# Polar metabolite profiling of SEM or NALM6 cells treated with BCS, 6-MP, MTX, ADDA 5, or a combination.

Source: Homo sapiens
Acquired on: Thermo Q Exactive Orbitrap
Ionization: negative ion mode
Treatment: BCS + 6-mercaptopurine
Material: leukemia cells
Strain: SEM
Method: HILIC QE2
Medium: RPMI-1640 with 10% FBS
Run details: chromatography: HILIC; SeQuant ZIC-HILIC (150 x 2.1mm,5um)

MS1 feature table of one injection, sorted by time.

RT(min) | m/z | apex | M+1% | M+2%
2.30 | 164.048 | 5.5e5 | - | -
2.30 | 245.039 | 5.5e5 | - | -
2.30 | 162.069 | 5.1e5 | - | -
2.30 | 166.063 | 5.1e5 | - | -
2.30 | 160.053 | 4.8e5 | - | -
2.30 | 159.069 | 4.6e5 | - | -
2.30 | 189.079 | 4.5e5 | - | -
2.30 | 86.025 | 4.4e5 | - | -
2.30 | 149.048 | 4.3e5 | - | -
2.30 | 161.048 | 3.9e5 | - | -
2.30 | 295.898 | 3.6e5 | - | -
2.30 | 231.975 | 3.5e5 | - | -
2.30 | 177.079 | 3.4e5 | - | -
2.30 | 166.055 | 3.4e5 | - | -
2.30 | 255.114 | 3.3e5 | - | -
2.30 | 75.009 | 3.3e5 | - | -
2.30 | 191.059 | 3.3e5 | - | -
2.30 | 277.083 | 3.1e5 | - | -
2.30 | 173.048 | 3.0e5 | - | -
2.30 | 126.021 | 2.7e5 | - | -
2.30 | 359.172 | 2.6e5 | - | -
2.30 | 117.021 | 2.6e5 | - | -
2.30 | 202.074 | 2.6e5 | - | -
2.30 | 232.085 | 2.6e5 | - | -
2.30 | 108.058 | 2.4e5 | - | -
2.30 | 438.992 | 2.3e5 | - | -
2.30 | 172.064 | 2.2e5 | - | -
2.30 | 135.946 | 2.2e5 | - | -
2.30 | 129.032 | 2.2e5 | - | -
2.30 | 137.048 | 2.2e5 | - | -
2.30 | 751.552 | 2.0e5 | - | -
2.30 | 216.090 | 1.9e5 | - | -
2.30 | 100.040 | 1.9e5 | - | -
2.30 | 198.079 | 1.9e5 | - | -
2.30 | 285.995 | 1.6e5 | - | -
2.33 | 135.031 | 3.6e5 | - | -
2.35 | 169.993 | 2.8e6 | - | -
2.35 | 222.982 | 2.1e6 | - | -
2.35 | 150.003 | 1.3e6 | - | -
2.35 | 503.982 | 9.7e5 | - | -
2.35 | 458.067 | 9.2e5 | 22 | -
2.35 | 646.988 | 8.9e5 | 26 | -
2.35 | 153.024 | 7.2e5 | - | -
2.35 | 147.021 | 6.6e5 | - | -
2.35 | 446.971 | 6.5e5 | - | -
2.35 | 527.034 | 6.1e5 | 25 | 5
2.35 | 547.078 | 5.6e5 | - | -
2.35 | 122.009 | 4.5e5 | - | -
2.35 | 213.974 | 3.8e5 | - | -
2.35 | 161.991 | 3.6e5 | - | -
2.35 | 89.024 | 3.4e5 | - | -
2.35 | 428.056 | 3.4e5 | 29 | -
2.35 | 177.032 | 2.7e5 | - | -
2.35 | 386.082 | 2.5e5 | - | -
2.35 | 263.067 | 2.3e5 | - | -
2.35 | 166.016 | 2.3e5 | - | -
2.35 | 430.072 | 2.2e5 | - | -
2.35 | 246.089 | 2.1e5 | - | -
2.35 | 443.038 | 2.1e5 | - | -
2.35 | 76.970 | 2.1e5 | - | -
2.35 | 267.062 | 2.1e5 | - | -
2.35 | 561.971 | 2.0e5 | - | -
2.35 | 359.066 | 1.9e5 | - | -
2.35 | 185.988 | 1.7e5 | - | -
2.35 | 504.072 | 1.7e5 | 15 | -
2.35 | 627.052 | 1.7e5 | - | -
2.35 | 241.085 | 1.6e5 | - | -
2.35 | 101.025 | 1.6e5 | - | -
2.37 | 274.003 | 8.5e5 | - | -
2.37 | 276.011 | 4.8e5 | 30 | -
2.37 | 255.060 | 4.0e5 | 22 | -
2.37 | 400.062 | 2.8e5 | 30 | -
2.37 | 414.077 | 2.6e5 | - | -
2.38 | 277.029 | 2.8e6 | 13 | 5
2.38 | 334.051 | 2.4e6 | 14 | 6
2.38 | 125.989 | 2.4e6 | - | -
2.38 | 141.984 | 2.3e6 | - | -
2.38 | 518.051 | 2.2e6 | 21 | -
2.38 | 126.997 | 2.1e6 | - | -
2.38 | 199.976 | 1.8e6 | - | -
2.38 | 136.054 | 1.6e6 | - | -
2.38 | 279.992 | 1.1e6 | 11 | -
2.38 | 515.982 | 9.8e5 | 24 | 9
2.38 | 560.993 | 9.7e5 | 20 | 3
2.38 | 122.026 | 9.7e5 | - | -
2.38 | 176.036 | 8.0e5 | - | -
2.38 | 127.986 | 7.6e5 | - | -
2.38 | 661.058 | 7.3e5 | 34 | -
2.38 | 143.981 | 7.1e5 | - | -
2.38 | 206.005 | 6.6e5 | - | -
2.38 | 128.994 | 6.5e5 | - | -
2.38 | 201.973 | 6.3e5 | - | -
2.38 | 129.057 | 5.8e5 | - | -
2.38 | 561.149 | 5.4e5 | 23 | -
2.38 | 163.053 | 5.3e5 | - | -
2.38 | 260.050 | 4.8e5 | 22 | -
2.38 | 134.050 | 4.6e5 | - | -
2.38 | 396.034 | 4.1e5 | 9 | -
2.38 | 157.088 | 4.0e5 | - | -
2.38 | 150.045 | 3.9e5 | - | -
2.38 | 526.166 | 3.9e5 | 26 | -
2.38 | 175.026 | 3.8e5 | - | -
2.38 | 138.003 | 3.7e5 | - | -
2.38 | 245.972 | 3.7e5 | - | -
2.38 | 204.079 | 3.5e5 | - | -
2.38 | 183.104 | 3.4e5 | - | -
2.38 | 168.014 | 3.2e5 | - | -
2.38 | 206.058 | 2.9e5 | - | -
2.38 | 173.119 | 2.7e5 | - | -
2.38 | 222.000 | 2.7e5 | - | -
2.38 | 110.993 | 2.7e5 | - | -
2.38 | 137.073 | 2.5e5 | - | -
2.38 | 290.060 | 2.1e5 | - | -
2.38 | 253.047 | 2.1e5 | - | -
2.38 | 122.993 | 1.9e5 | - | -
2.38 | 123.010 | 1.9e5 | - | -
2.40 | 475.111 | 1.7e6 | 23 | 4
2.40 | 497.093 | 2.6e5 | - | -
2.40 | 278.013 | 2.0e5 | 6 | -
2.40 | 137.037 | 1.2e6 | - | -
2.40 | 123.058 | 9.6e5 | - | -
2.40 | 117.047 | 9.1e5 | - | -
2.43 | 83.025 | 2.7e6 | - | -
2.43 | 257.981 | 1.8e6 | 13 | 9
2.43 | 119.026 | 7.9e5 | - | -
2.43 | 131.038 | 7.6e5 | - | -
2.43 | 145.053 | 7.5e5 | - | -
2.43 | 130.042 | 7.1e5 | - | -
2.43 | 150.068 | 6.1e5 | - | -
2.43 | 157.053 | 5.4e5 | - | -
2.43 | 123.021 | 5.0e5 | - | -
2.43 | 147.069 | 4.9e5 | - | -
2.43 | 139.052 | 4.4e5 | - | -
2.43 | 150.032 | 4.1e5 | - | -
2.43 | 187.063 | 3.8e5 | - | -
2.43 | 146.037 | 3.7e5 | - | -
2.43 | 116.027 | 3.5e5 | - | -
2.43 | 153.032 | 3.3e5 | - | -
2.43 | 176.048 | 2.9e5 | - | -
2.43 | 242.052 | 2.9e5 | - | -
2.43 | 146.074 | 2.7e5 | - | -
2.43 | 201.079 | 2.5e5 | - | -
2.43 | 174.068 | 2.5e5 | - | -
2.43 | 108.046 | 2.4e5 | - | -
2.43 | 138.032 | 2.2e5 | - | -
2.43 | 190.063 | 2.1e5 | - | -
2.43 | 228.089 | 2.0e5 | - | -
2.43 | 214.074 | 1.7e5 | - | -
2.43 | 232.084 | 1.6e5 | - | -
2.45 | 107.062 | 2.7e6 | - | -
2.45 | 222.982 | 4.5e5 | - | -
2.53 | 226.019 | 2.6e6 | 12 | -
2.53 | 422.997 | 2.3e6 | 20 | 10
2.53 | 306.986 | 1.2e6 | - | -
2.53 | 255.233 | 1.0e6 | 17 | -
2.53 | 147.058 | 1.0e6 | 10 | -
2.53 | 333.014 | 8.1e5 | 15 | 7
2.53 | 136.054 | 7.1e5 | - | -
2.53 | 283.264 | 6.6e5 | - | -
2.53 | 236.003 | 6.5e5 | - | -
2.53 | 515.982 | 6.2e5 | 25 | -
2.53 | 302.061 | 5.7e5 | - | -
2.53 | 661.057 | 5.5e5 | - | -
2.53 | 518.051 | 5.0e5 | 19 | 9
2.53 | 497.093 | 4.4e5 | 15 | -
2.53 | 766.544 | 4.2e5 | 46 | -
2.53 | 591.159 | 3.6e5 | 28 | -
2.53 | 242.013 | 3.4e5 | - | -
2.53 | 274.003 | 3.4e5 | - | -
2.53 | 203.003 | 3.1e5 | - | -
2.53 | 278.013 | 2.5e5 | - | -
2.53 | 183.991 | 2.3e5 | - | -
2.53 | 332.006 | 2.1e5 | - | -
2.53 | 885.554 | 1.7e5 | - | -
2.53 | 135.068 | 1.7e5 | - | -
2.53 | 229.023 | 1.6e5 | - | -
2.53 | 272.062 | 1.6e5 | - | -
2.55 | 475.111 | 2.5e6 | 25 | -
2.55 | 222.982 | 1.9e6 | 7 | -
2.55 | 132.058 | 9.5e5 | - | -
2.55 | 172.992 | 7.7e5 | - | -
2.55 | 461.041 | 7.5e5 | 32 | -
2.55 | 107.037 | 7.2e5 | - | -
2.55 | 105.047 | 7.1e5 | - | -
2.55 | 120.058 | 5.7e5 | - | -
2.55 | 163.064 | 4.7e5 | - | -
2.55 | 133.054 | 4.2e5 | - | -
2.55 | 171.069 | 4.0e5 | - | -
2.55 | 90.010 | 3.9e5 | - | -
2.55 | 147.069 | 3.4e5 | - | -
2.55 | 111.058 | 3.3e5 | - | -
2.55 | 112.042 | 3.2e5 | - | -
2.55 | 159.069 | 3.2e5 | - | -
2.55 | 135.065 | 3.1e5 | - | -
2.55 | 134.050 | 3.1e5 | - | -
2.55 | 162.069 | 2.9e5 | - | -
2.55 | 177.079 | 2.6e5 | - | -
2.55 | 336.977 | 2.3e5 | - | -
2.55 | 116.027 | 2.3e5 | - | -
2.55 | 144.058 | 2.0e5 | - | -
